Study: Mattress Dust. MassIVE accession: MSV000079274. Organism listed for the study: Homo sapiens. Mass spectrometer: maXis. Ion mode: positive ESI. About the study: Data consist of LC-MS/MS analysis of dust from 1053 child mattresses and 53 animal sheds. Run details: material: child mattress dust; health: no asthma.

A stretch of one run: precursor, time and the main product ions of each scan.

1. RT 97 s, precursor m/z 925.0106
(565.9608,86)
(790.9822,42)
(922.0106,999)
(923.0107,366)

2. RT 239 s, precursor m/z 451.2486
(114.0914,76)
(209.1625,64)
(226.1881,46)
(228.1550,50)
(322.2458,59)
(339.2758,45)
(435.3302,83)
(451.2478,999)

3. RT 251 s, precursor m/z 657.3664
(657.3655,999)

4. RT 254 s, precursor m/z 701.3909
(701.3920,999)

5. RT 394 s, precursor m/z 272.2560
(104.0708,251)
(272.2555,999)

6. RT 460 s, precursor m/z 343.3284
(255.2274,56)
(282.2751,999)
(283.2786,186)
(326.3022,143)
(327.3055,71)
(343.3249,43)

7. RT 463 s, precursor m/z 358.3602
(282.2762,999)
(283.2786,234)
(358.3634,263)

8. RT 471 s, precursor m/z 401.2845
(142.9374,58)
(282.2776,59)
(296.2922,999)
(297.2948,373)
(298.2988,53)
(399.1768,128)
(401.2843,583)

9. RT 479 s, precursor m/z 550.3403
(94.0645,20)
(119.0600,25)
(119.0852,25)
(121.1000,47)
(133.0986,48)
(147.1151,52)
(175.1098,64)
(212.1156,787)
(213.1186,138)
(214.1281,21)
(283.1671,999)
(284.1694,276)
(285.1727,28)
(339.2291,180)
(340.2344,73)
(547.3818,33)
(548.3811,24)
(550.3387,165)

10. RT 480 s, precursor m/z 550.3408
(94.0687,17)
(119.0601,17)
(121.1024,36)
(133.0986,29)
(147.1168,54)
(151.1097,20)
(175.1100,79)
(195.0906,30)
(212.1159,647)
(213.1182,140)
(283.1670,999)
(284.1684,296)
(285.1718,17)
(339.2287,206)
(340.2310,76)
(548.3855,26)
(550.3387,72)

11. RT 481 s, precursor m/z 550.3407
(121.1014,45)
(175.1085,95)
(212.1160,589)
(213.1182,87)
(283.1667,999)
(284.1692,198)
(339.2285,165)
(340.2358,64)
(547.3815,80)
(548.3796,67)
(550.3403,187)

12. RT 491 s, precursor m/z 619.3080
(499.3577,86)
(500.3596,27)
(539.3519,46)
(619.3082,999)

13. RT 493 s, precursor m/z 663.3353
(661.3906,46)
(663.3325,999)

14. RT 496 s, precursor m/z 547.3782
(547.3787,999)

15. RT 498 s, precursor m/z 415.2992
(132.1006,142)
(309.2754,118)
(310.2780,38)
(319.1825,43)
(354.3309,81)
(415.2995,999)

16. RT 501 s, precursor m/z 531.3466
(529.8126,27)
(531.3470,999)

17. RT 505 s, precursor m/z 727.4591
(727.4558,999)

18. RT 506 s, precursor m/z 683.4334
(683.4324,999)

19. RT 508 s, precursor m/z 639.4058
(639.4062,999)

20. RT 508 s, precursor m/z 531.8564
(133.0858,811)
(144.0754,529)
(177.1102,999)
(178.1126,317)
(289.1600,395)
(333.1892,700)
(334.1899,335)
(377.2148,428)

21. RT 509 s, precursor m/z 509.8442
(102.0682,29)
(133.0853,127)
(144.0749,76)
(166.0886,37)
(171.0621,48)
(177.1112,113)
(188.1006,29)
(221.1363,30)
(289.1566,51)
(333.1913,113)
(334.1861,51)
(375.1846,40)
(377.2084,45)
(421.2166,49)
(433.1864,37)
(435.2122,46)
(487.2946,28)
(507.2601,30)
(507.3275,999)
(508.3297,409)

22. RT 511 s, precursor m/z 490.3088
(133.0872,85)
(144.0771,65)
(166.0877,69)
(177.1076,82)
(287.1457,30)
(289.1573,51)
(333.1843,85)
(375.1944,30)
(377.2148,36)
(481.2636,31)
(487.3405,88)
(487.8025,33)
(488.3160,40)
(488.3599,46)
(490.3079,999)

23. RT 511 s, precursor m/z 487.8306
(133.0853,999)
(144.0773,873)
(166.0849,299)
(177.1087,669)
(188.0993,347)
(221.1322,448)
(289.1548,494)
(333.1830,824)
(377.2060,729)
(419.2070,324)
(421.2358,433)
(485.3392,637)

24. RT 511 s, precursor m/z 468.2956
(133.0851,64)
(144.0756,90)
(177.1123,38)
(287.1440,29)
(289.1566,53)
(333.1867,71)
(377.2121,46)
(378.2029,35)
(415.2603,25)
(437.2274,27)
(465.2941,87)
(465.7916,41)
(468.2953,999)

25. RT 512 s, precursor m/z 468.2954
(133.0843,109)
(177.1111,54)
(221.1363,46)
(333.1863,45)
(377.2107,46)
(465.3025,79)
(466.3039,55)
(468.2955,999)

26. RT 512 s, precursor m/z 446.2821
(133.0842,107)
(144.0768,52)
(166.0903,64)
(177.1099,96)
(233.0708,71)
(333.1877,92)
(377.2151,93)
(385.2510,51)
(419.2094,45)
(437.2375,87)
(443.2765,59)
(443.3344,77)
(443.7724,103)
(444.2784,60)
(444.3438,55)
(446.2815,999)

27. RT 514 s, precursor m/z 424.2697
(133.0819,138)
(324.3205,85)
(385.1676,111)
(399.7524,97)
(424.2674,999)

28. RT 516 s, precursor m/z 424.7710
(324.3237,999)
(325.3257,137)
(385.1775,27)

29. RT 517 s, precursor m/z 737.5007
(737.5006,999)

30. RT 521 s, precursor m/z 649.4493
(649.1918,6)
(649.2626,8)
(649.4501,999)
